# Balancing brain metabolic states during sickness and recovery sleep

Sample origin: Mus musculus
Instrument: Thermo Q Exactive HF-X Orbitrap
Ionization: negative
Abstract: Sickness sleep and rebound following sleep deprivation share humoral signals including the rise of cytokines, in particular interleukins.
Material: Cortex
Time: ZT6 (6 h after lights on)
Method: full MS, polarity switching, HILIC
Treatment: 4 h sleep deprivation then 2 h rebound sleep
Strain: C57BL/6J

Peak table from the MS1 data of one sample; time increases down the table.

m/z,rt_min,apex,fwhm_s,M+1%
73.0294,7.61,2.1e6,18,-
71.0138,7.61,7.0e5,40,-
361.0071,7.61,6.9e5,12,9
283.0297,7.61,3.7e5,12,-
379.0689,7.61,3.7e5,11,-
101.0243,7.63,1.6e6,41,-
156.9460,7.63,6.3e5,5,-
180.0665,7.65,3.9e6,5,-
190.0937,7.65,3.4e6,3,-
182.0731,7.65,2.5e6,5,-
367.1051,7.65,6.6e5,8,14
179.0560,7.65,6.3e5,14,-
113.0243,7.65,5.4e5,15,-
209.0302,7.67,1.8e6,25,-
85.0294,7.67,1.2e6,9,-
115.0399,7.67,1.0e6,43,-
95.9801,7.67,9.7e5,21,-
71.0138,7.67,7.3e5,7,-
78.9590,7.67,5.2e5,29,-
160.0978,7.67,4.6e5,10,-
222.0982,7.69,2.8e6,11,9
341.1716,7.69,5.6e5,9,23
437.0701,7.69,3.8e5,9,-
89.0244,7.71,1.3e6,3,-
351.1989,7.71,7.3e5,9,-
343.1784,7.71,4.6e5,9,-
128.0352,7.72,3.1e6,56,-
107.0362,7.72,2.7e6,4,-
228.9933,7.72,2.2e6,4,-
98.9668,7.72,2.1e6,4,-
116.9284,7.72,1.6e6,4,-
208.9857,7.72,1.1e6,4,-
106.0410,7.72,7.3e5,4,-
132.0566,7.72,7.2e5,6,-
194.9057,7.72,6.9e5,4,-
109.0406,7.72,5.0e5,4,-
146.0822,7.72,4.7e5,6,-
232.9245,7.72,4.2e5,4,-
196.0648,7.72,3.6e5,4,-
136.0515,7.72,3.4e5,8,-
159.0774,7.74,1.4e6,10,6
142.9985,7.74,1.1e6,35,-
189.0905,7.74,6.4e5,9,-
254.0153,7.74,5.4e5,37,-
111.0087,7.76,2.0e6,14,-
401.1815,7.76,9.4e5,10,6
391.1545,7.76,5.9e5,11,25
393.1612,7.76,4.2e5,12,-
195.0509,7.80,1.7e6,5,-
156.9460,7.80,7.9e5,9,-
135.0450,7.82,3.3e5,90,-
212.0756,7.82,3.2e5,15,-
101.0607,7.84,4.4e6,18,-
157.1233,7.84,4.4e6,8,-
93.0345,7.84,4.2e6,26,-
143.1076,7.84,3.2e6,26,-
115.0400,7.84,8.9e5,10,-
192.0230,7.84,7.8e5,129,-
217.0035,7.84,3.1e5,12,-
195.0509,7.86,2.3e6,6,-
209.0302,7.86,2.0e6,10,-
138.0196,7.91,3.9e6,10,-
129.0920,7.91,2.5e6,19,-
157.0366,7.91,8.8e5,10,-
76.9700,7.91,8.1e5,23,-
85.0295,7.93,1.2e6,18,-
102.0559,7.93,8.6e5,33,-
173.0930,7.93,7.8e5,5,-
130.0225,7.93,6.7e5,111,-
112.9878,7.93,6.2e5,37,-
87.0451,7.95,3.4e6,33,-
174.9566,7.95,3.1e6,20,-
209.0302,7.95,2.1e6,5,-
165.0405,7.95,1.8e6,8,-
156.9460,7.95,9.5e5,9,-
363.0228,7.95,4.1e5,9,-
138.0195,7.97,3.9e6,15,-
73.0294,7.97,2.3e6,35,-
203.0537,7.97,3.2e5,9,-
99.0087,7.99,8.2e5,33,-
381.0845,7.99,3.7e5,9,-
173.0930,8.01,1.1e6,7,9
93.0013,8.03,7.8e5,6,-
348.0869,8.03,3.7e5,9,-
383.0467,8.04,1.3e6,30,15
85.0294,8.04,1.1e6,5,6
84.0090,8.06,1.5e6,33,-
617.2051,8.06,5.2e5,9,23
518.1363,8.06,3.3e5,10,19
330.0805,8.06,3.0e5,11,-
500.1258,8.08,7.2e5,11,21
320.0919,8.08,4.0e5,10,14
519.1864,8.08,3.8e5,12,22
170.0458,8.08,3.5e5,10,-
290.0881,8.10,1.1e6,11,12
165.0404,8.12,3.2e6,26,5
176.0279,8.14,8.4e5,5,-
93.0345,8.16,4.0e6,16,-
333.0496,8.16,4.3e5,10,-
143.1076,8.18,3.2e6,16,-
401.0571,8.18,1.1e6,29,12
145.0141,8.18,8.3e5,19,-
76.9700,8.18,6.7e5,8,-
115.0035,8.18,5.8e5,7,-
83.0138,8.18,4.4e5,64,-
101.0607,8.19,4.2e6,6,-
87.0451,8.19,3.4e6,18,-
111.0086,8.19,2.8e6,15,-
96.9695,8.19,1.8e6,30,-
173.0091,8.19,1.0e6,15,-
112.9879,8.19,8.8e5,24,-
190.0357,8.19,8.5e5,51,-
105.9358,8.19,4.3e5,43,-
138.0195,8.21,3.7e6,6,-
84.0091,8.21,1.3e6,11,-
175.0428,8.23,4.9e5,6,-
174.9566,8.25,3.6e6,18,-
89.0244,8.25,1.9e6,41,3
156.9460,8.25,1.2e6,18,-
102.0196,8.25,3.6e5,41,-
121.0294,8.27,4.4e6,17,-
115.0035,8.27,3.5e6,4,-
113.0243,8.27,1.1e6,4,-
278.9984,8.27,4.3e5,15,-
111.0086,8.29,2.5e6,13,6
209.0302,8.29,2.5e6,30,-
85.0294,8.29,1.4e6,46,-
124.0072,8.29,1.3e6,3,-
115.0399,8.29,1.1e6,93,-
368.0549,8.29,8.7e5,16,-
365.0359,8.29,7.8e5,13,-
386.1127,8.29,7.1e5,9,-
356.9757,8.29,4.7e5,10,-
86.0009,8.29,3.6e5,12,-
362.1027,8.29,3.4e5,18,-
138.0195,8.31,4.1e6,4,-
87.0451,8.31,3.4e6,4,-
143.1076,8.31,3.4e6,3,-
219.1753,8.31,3.1e6,85,-
373.0387,8.31,2.5e6,7,24
234.9234,8.31,6.7e5,36,-
288.1200,8.31,6.7e5,7,13
372.0309,8.31,6.6e5,7,-
174.8989,8.31,6.1e5,16,-
350.9887,8.31,3.6e5,9,-
175.0659,8.31,3.5e5,6,-
217.0035,8.31,3.4e5,11,-
389.0127,8.31,3.0e5,7,-
350.0490,8.33,1.4e6,10,-
253.0020,8.33,1.1e6,10,-
421.0794,8.33,9.6e5,10,22
172.9009,8.33,7.8e5,15,-
423.0952,8.33,4.7e5,9,25
358.9745,8.33,3.1e5,9,-
350.9307,8.34,9.8e5,9,-
393.0481,8.34,9.6e5,11,12
348.9328,8.34,8.5e5,9,12
234.9914,8.34,3.9e5,9,-
201.0212,8.34,3.6e5,12,-
375.0374,8.36,1.2e6,13,-
99.0087,8.36,1.1e6,24,-
322.0213,8.36,7.9e5,6,-
143.0347,8.36,5.4e5,7,-
321.0134,8.36,4.2e5,6,-
437.0196,8.36,4.2e5,9,-
127.0035,8.36,3.5e5,10,-
358.0462,8.38,3.0e6,11,15
175.0211,8.38,2.9e6,4,8
175.0055,8.38,2.5e6,4,6
179.0559,8.38,2.5e6,8,-
89.0243,8.38,2.2e6,11,-
123.0614,8.38,1.5e6,10,-
335.0952,8.38,1.4e6,8,15
135.0298,8.38,1.4e6,16,-
79.9572,8.38,1.2e6,4,-
148.0331,8.38,5.1e5,46,-
257.0067,8.38,4.9e5,12,-
175.0329,8.38,4.9e5,12,-
174.9824,8.38,4.8e5,7,-
175.0363,8.38,4.1e5,12,-
138.0195,8.40,3.9e6,29,-
271.0039,8.40,2.0e6,7,-
71.0138,8.40,2.0e6,12,-
299.0535,8.40,8.1e5,9,-
151.0399,8.40,7.2e5,98,-
177.0311,8.40,7.0e5,7,-
304.9833,8.40,3.6e5,9,-
94.9904,8.40,3.4e5,16,-
177.0288,8.42,4.5e6,6,7
171.0063,8.42,1.9e6,4,-
175.0442,8.42,1.6e6,6,-
175.0317,8.42,1.2e6,9,-
254.6977,8.42,3.8e5,8,-
174.3521,8.42,3.4e5,11,-
175.7010,8.42,3.4e5,12,-
118.0509,8.44,4.1e6,6,6
143.1076,8.44,3.4e6,18,-
126.0113,8.44,2.5e6,4,-
175.0112,8.44,5.4e5,11,-
175.0668,8.44,3.0e5,6,-
93.0345,8.46,4.0e6,13,-
87.0450,8.46,3.4e6,13,-
128.0351,8.46,3.0e6,22,-
78.9590,8.46,8.1e5,25,-
362.0775,8.46,3.5e5,16,-
149.0230,8.46,3.0e5,9,-
179.0559,8.48,2.8e6,12,-
363.0740,8.48,1.6e6,13,16
874.0966,8.48,7.4e5,11,-
124.0319,8.49,1.1e6,6,-
123.9815,8.49,7.8e5,12,-
106.0410,8.49,5.9e5,16,-
72.9930,8.49,3.6e5,20,-
83.0250,8.49,3.3e5,9,-
129.0920,8.53,2.8e6,40,-
111.9471,8.53,2.6e6,11,-
624.0663,8.53,1.8e6,10,18
316.0341,8.53,4.6e5,17,-
254.0338,8.53,3.8e5,16,-
876.0923,8.53,3.4e5,10,-
106.9807,8.55,1.1e6,10,-
749.0814,8.55,1.1e6,12,19
81.9531,8.55,8.2e5,12,-
250.0213,8.55,6.4e5,9,-
374.0363,8.55,4.8e5,10,-
80.9651,8.55,4.5e5,19,-
756.1542,8.55,4.1e5,9,-
231.0984,8.55,4.0e5,12,-
875.0960,8.55,3.2e5,9,-
101.0607,8.57,4.2e6,6,-
125.0042,8.57,3.5e6,12,9
506.1246,8.57,1.7e6,9,10
631.1398,8.57,9.3e5,9,-
76.9700,8.57,9.0e5,37,-
123.6061,8.57,7.2e5,12,-
124.4103,8.57,7.2e5,10,-
428.1088,8.57,3.8e5,7,-
128.0071,8.57,3.4e5,10,-
226.0484,8.59,4.6e6,7,5
87.0086,8.59,3.0e6,4,-
124.0111,8.59,2.6e6,7,-
124.0118,8.59,2.3e6,11,-
88.0402,8.59,1.8e6,4,-
181.0270,8.59,1.5e6,9,-
152.9956,8.59,1.5e6,9,-
124.0017,8.59,1.2e6,10,-
124.0154,8.59,1.2e6,10,-
167.0113,8.59,5.7e5,8,-
302.1007,8.59,3.1e5,9,-
78.9590,8.61,2.7e6,11,-
130.0615,8.61,2.5e6,7,-
242.0798,8.61,2.2e6,11,7
230.0195,8.61,5.4e5,9,-
328.1164,8.61,4.2e5,9,-
436.1585,8.61,3.2e5,6,-
881.1687,8.61,3.1e5,7,-
71.0137,8.62,2.0e6,14,-
316.1163,8.62,3.0e5,9,-
630.1209,8.64,4.2e5,4,-
87.0087,8.66,4.5e6,16,-
143.1076,8.66,3.2e6,31,-
195.0508,8.66,2.2e6,11,-
124.0190,8.66,1.8e6,4,-
143.0348,8.66,7.0e5,25,-
119.0349,8.66,6.9e5,31,-
397.0792,8.66,4.3e5,7,-
131.0348,8.66,4.2e5,27,-
379.0687,8.66,3.9e5,7,-
505.1061,8.66,3.6e5,4,-
157.1232,8.68,4.5e6,19,-
387.1649,8.68,3.6e6,7,12
113.0243,8.68,3.5e6,25,-
471.0703,8.68,3.1e6,6,13
89.0243,8.68,2.6e6,22,-
71.0138,8.68,2.0e6,9,-
101.0243,8.68,2.0e6,41,-
511.1608,8.68,5.0e5,4,-
106.0409,8.68,4.5e5,4,-
277.0586,8.68,3.6e5,4,-
95.0137,8.68,3.3e5,12,-
255.0767,8.68,3.3e5,8,-
261.0380,8.68,3.1e5,11,-
242.0516,8.68,3.0e5,11,-
87.0087,8.70,4.3e6,3,-
101.0607,8.70,4.1e6,6,-
367.1051,8.70,3.9e6,7,13
202.0720,8.70,1.8e6,9,12
366.1087,8.70,8.4e5,8,22
386.1460,8.70,4.5e5,8,-
425.1106,8.70,3.4e5,13,-
134.0467,8.70,3.3e5,10,-
93.0345,8.72,4.3e6,12,-
110.9851,8.74,3.1e6,4,-
125.0177,8.74,9.1e5,9,-
96.0202,8.74,7.4e5,10,-
346.1048,8.74,6.5e5,4,-
346.0397,8.74,4.1e5,11,-
97.0280,8.74,3.2e5,9,-
392.2011,8.75,2.3e6,7,16
131.0590,8.75,1.9e6,9,-
92.0474,8.75,1.1e6,9,-
477.1253,8.75,8.7e5,8,-
785.4106,8.75,4.2e5,7,-
347.0529,8.77,3.4e6,9,-
86.5149,8.77,1.8e6,9,-
693.1196,8.77,1.6e6,9,23
86.5157,8.77,1.4e6,9,-
608.1954,8.77,8.5e5,8,26
253.1304,8.77,8.4e5,9,15
283.1135,8.77,6.8e5,11,-
341.1497,8.77,5.7e5,11,-
654.3406,8.77,5.1e5,8,20
331.5551,8.77,4.1e5,10,-
291.0486,8.77,3.4e5,9,-
739.2649,8.77,3.2e5,8,-
523.2702,8.77,2.9e5,8,-
101.0607,8.79,4.2e6,12,-
87.0451,8.79,3.3e6,22,-
127.0511,8.79,1.2e6,4,-
664.1184,8.79,5.0e5,7,-
249.0549,8.79,4.8e5,8,-
113.0549,8.79,3.0e5,12,-
242.0547,8.81,4.1e5,7,-
424.0330,8.81,3.1e5,11,-
88.0337,8.83,9.1e5,12,-
78.9590,8.85,4.4e6,11,-
146.0457,8.85,7.1e5,7,-
121.0294,8.87,4.3e6,57,-
653.1401,8.87,1.9e6,6,17
793.1723,8.87,3.4e5,7,49
215.1148,8.87,3.0e5,7,-
306.0637,8.88,1.1e6,12,-
431.0909,8.88,1.1e6,12,17
129.0920,8.90,2.6e6,9,-
286.0600,8.90,8.9e5,10,-
418.0689,8.90,7.4e5,8,-
302.0993,8.90,3.5e5,23,-
174.9565,8.92,2.5e6,8,-
288.0658,8.92,2.1e6,9,11
153.5324,8.92,1.6e6,9,-
135.5406,8.92,6.0e5,10,-
177.0338,8.92,5.4e5,8,-
153.0330,8.92,3.5e5,8,-
408.0111,8.92,3.3e5,9,-
262.0865,8.92,2.9e5,9,-
307.0743,8.94,3.0e6,10,-
76.5207,8.94,2.6e6,9,-
188.0562,8.94,2.3e6,3,-
228.0989,8.94,9.5e5,11,-
969.1868,8.94,9.5e5,10,39
143.0461,8.94,6.8e5,6,-
129.5406,8.94,6.5e5,8,-
260.0887,8.94,4.6e5,9,-
179.0461,8.94,3.8e5,7,-
88.0403,8.96,4.2e6,8,-
613.1606,8.96,3.4e6,8,24
76.5200,8.96,3.1e6,7,-
254.0782,8.96,1.5e6,10,15
89.0243,8.96,1.4e6,44,-
210.0883,8.96,9.9e5,9,-
218.0668,8.96,8.9e5,7,-
160.0072,8.96,8.7e5,9,-
388.0584,8.96,7.6e5,8,-
153.0668,8.96,4.5e5,7,-
99.0450,8.96,4.1e5,11,-
76.7708,8.96,3.9e5,9,-
197.0566,8.96,3.8e5,10,-
257.0544,8.96,3.0e5,6,-
306.0680,8.98,2.1e6,9,-
306.0365,8.98,7.0e5,9,-
227.0438,8.98,6.4e5,7,-
109.0406,8.98,5.5e5,8,-
808.1718,8.98,5.5e5,6,-
167.0437,8.98,4.3e5,9,-
635.1426,8.98,3.5e5,12,-
121.0406,9.00,1.4e6,14,-
101.0719,9.00,1.3e6,8,-
291.1310,9.00,1.2e6,7,-
125.0355,9.00,7.5e5,7,-
107.0249,9.00,4.2e5,7,-
144.5544,9.00,3.5e5,7,-
314.0967,9.00,3.4e5,7,-
145.5719,9.00,3.1e5,7,-
146.0584,9.01,2.2e6,8,-
172.9007,9.01,5.0e5,32,-
126.0308,9.01,3.9e5,69,-
146.0311,9.03,4.0e6,6,7
145.0654,9.03,2.0e6,6,17
328.0583,9.03,1.5e6,16,11
146.0391,9.03,1.3e6,8,-
482.0403,9.03,4.1e5,14,-
292.1150,9.03,3.8e5,6,-
809.1552,9.03,3.2e5,4,-
170.0458,9.03,3.0e5,10,-
174.9565,9.05,3.9e6,8,-
131.0461,9.05,2.7e6,9,-
84.0090,9.05,1.7e6,23,-
145.0767,9.05,1.2e6,11,-
112.0515,9.07,3.3e6,10,-
357.1335,9.07,6.1e5,9,-
